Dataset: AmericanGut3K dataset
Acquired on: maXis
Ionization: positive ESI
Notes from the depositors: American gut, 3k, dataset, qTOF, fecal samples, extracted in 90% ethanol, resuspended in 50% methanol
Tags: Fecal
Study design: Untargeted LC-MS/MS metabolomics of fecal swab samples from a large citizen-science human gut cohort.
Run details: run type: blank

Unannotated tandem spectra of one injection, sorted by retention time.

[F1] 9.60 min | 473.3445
168.080:3 / 184.898:4 / 190.945:4 / 218.049:4 / 251.039:4 / 258.988:4 / 282.863:3 / 284.814:4 / 353.764:4 / 394.984:7 / 414.403:3 / 416.261:4 / 427.251:3 / 428.257:4 / 430.990:4 / 457.284:5 / 470.331:4 / 471.084:4 / 471.232:4 / 471.269:7 / 471.331:100 / 473.347:95

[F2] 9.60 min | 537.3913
115.076:9 / 139.119:10 / 152.056:11 / 206.880:9 / 277.174:10 / 281.294:18 / 282.280:100 / 283.280:19 / 328.317:11 / 341.192:10 / 352.732:12 / 366.119:12 / 369.882:9 / 373.243:18 / 399.290:11 / 495.269:10 / 533.045:12 / 534.837:11 / 535.363:10 / 535.476:10 / 535.567:10 / 537.393:52

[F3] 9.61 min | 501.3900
84.089:37 / 101.066:28 / 115.076:37 / 124.934:38 / 160.915:37 / 169.023:30 / 205.126:29 / 210.110:46 / 303.825:34 / 339.998:37 / 340.915:30 / 341.177:30 / 343.192:33 / 399.238:37 / 413.990:46 / 431.002:28 / 443.473:29 / 457.280:100 / 458.271:40 / 459.098:41 / 499.354:57 / 499.403:53

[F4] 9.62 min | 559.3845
87.043:7 / 115.111:7 / 133.067:8 / 161.134:9 / 177.110:7 / 177.141:7 / 187.096:8 / 203.125:8 / 226.093:8 / 298.069:8 / 311.300:14 / 319.180:10 / 389.160:7 / 393.207:7 / 467.300:9 / 515.165:11 / 515.315:13 / 516.311:10 / 536.775:9 / 556.400:12 / 557.352:19 / 559.386:100

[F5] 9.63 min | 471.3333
82.064:4 / 83.084:5 / 106.089:3 / 122.929:4 / 138.905:4 / 175.096:4 / 178.117:4 / 181.083:6 / 200.009:3 / 300.982:3 / 305.138:6 / 317.258:5 / 322.999:6 / 345.178:3 / 423.342:4 / 451.369:8 / 457.447:5 / 468.539:6 / 468.985:3 / 469.300:5 / 469.374:9 / 471.327:100

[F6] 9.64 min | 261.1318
189.116:4 / 202.894:3 / 230.097:2 / 233.129:3 / 242.098:2 / 261.131:100

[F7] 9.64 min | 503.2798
89.059:6 / 165.929:12 / 168.190:4 / 177.112:6 / 188.024:4 / 234.107:5 / 254.871:6 / 266.136:4 / 278.154:5 / 311.299:5 / 339.169:4 / 393.305:5 / 422.826:5 / 445.247:4 / 457.393:5 / 458.283:5 / 490.218:4 / 500.364:6 / 501.155:5 / 501.295:9 / 501.375:94 / 503.280:100

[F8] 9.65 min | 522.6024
102.022:5 / 117.096:5 / 145.903:5 / 179.080:5 / 190.900:20 / 190.927:7 / 200.203:6 / 216.927:5 / 246.904:5 / 270.288:7 / 270.317:9 / 336.159:5 / 351.131:5 / 366.109:6 / 378.229:7 / 399.264:7 / 456.097:5 / 464.037:8 / 479.340:6 / 520.348:6 / 520.586:22 / 522.601:100

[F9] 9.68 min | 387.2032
89.061:4 / 90.980:3 / 106.051:4 / 125.036:4 / 173.057:2 / 181.082:3 / 217.016:3 / 225.765:3 / 253.137:4 / 271.133:2 / 299.105:3 / 305.140:3 / 311.052:3 / 324.322:3 / 339.243:3 / 341.201:22 / 341.387:3 / 368.389:3 / 385.216:6 / 385.253:25 / 385.296:15 / 387.199:100

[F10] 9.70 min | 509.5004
85.103:16 / 111.116:10 / 221.137:14 / 253.261:15 / 254.253:48 / 255.245:10 / 271.270:31 / 282.279:60 / 283.177:14 / 283.283:25 / 299.318:12 / 309.317:14 / 311.170:14 / 311.297:14 / 429.326:12 / 446.296:10 / 506.517:14 / 507.333:25 / 507.401:10 / 507.438:11 / 507.894:15 / 509.507:100

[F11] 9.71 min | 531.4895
80.947:9 / 106.967:10 / 133.065:7 / 162.998:7 / 181.947:7 / 190.885:9 / 192.904:8 / 212.161:7 / 239.924:12 / 254.894:7 / 297.184:10 / 300.806:7 / 304.983:15 / 359.257:7 / 365.095:8 / 378.957:9 / 387.227:7 / 446.391:8 / 528.412:9 / 529.298:10 / 529.406:35 / 531.484:100

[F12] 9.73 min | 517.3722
176.028:3 / 181.946:3 / 190.899:4 / 233.071:4 / 268.818:2 / 299.068:5 / 311.127:2 / 311.303:4 / 323.058:2 / 329.216:3 / 441.282:3 / 449.343:3 / 471.350:2 / 473.254:2 / 514.386:3 / 514.513:4 / 515.275:7 / 515.370:70 / 517.372:100
